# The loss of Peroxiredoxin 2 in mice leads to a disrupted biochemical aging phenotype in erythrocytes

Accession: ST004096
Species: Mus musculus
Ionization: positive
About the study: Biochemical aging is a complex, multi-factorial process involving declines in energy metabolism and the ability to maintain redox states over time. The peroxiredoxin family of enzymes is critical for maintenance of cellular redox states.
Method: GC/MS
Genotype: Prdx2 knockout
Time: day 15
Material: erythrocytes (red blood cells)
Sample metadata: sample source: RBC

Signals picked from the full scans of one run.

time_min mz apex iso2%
14.45 72.3 3.3e5 -
14.46 415.0 1.3e5 -
14.46 55.1 1.2e5 -
14.46 95.3 9.9e4 -
14.46 428.5 9.5e4 -
14.46 266.2 8.8e4 -
14.46 279.4 8.7e4 -
14.46 329.1 7.5e4 -
14.46 324.6 1.3e5 -
14.47 221.1 2.2e5 -
14.47 132.2 1.1e5 -
14.47 204.3 1.1e5 -
14.47 219.1 7.2e4 -
14.48 315.1 7.2e4 -
14.49 253.1 1.1e5 -
14.49 356.1 1.1e5 -
14.49 134.2 8.2e4 -
14.49 165.1 7.0e4 -
14.49 283.1 2.2e5 -
14.49 265.1 1.7e5 -
14.49 269.2 9.1e4 -
14.49 203.2 7.9e4 -
14.50 429.5 1.2e5 -
14.51 88.9 9.6e4 -
14.52 221.2 1.9e5 -
14.52 194.2 8.5e4 -
14.53 197.2 1.1e5 -
14.53 203.3 9.3e4 -
14.53 71.6 9.2e4 -
14.53 210.1 8.7e4 -
14.53 429.1 2.5e5 -
14.53 205.6 2.1e5 -
14.53 279.8 1.3e5 -
14.53 95.1 7.9e4 -
14.54 268.1 1.2e5 -
14.54 96.9 9.5e4 -
14.54 211.1 7.8e4 -
14.54 401.1 8.5e4 -
14.54 222.1 9.8e4 -
14.54 103.0 7.9e4 -
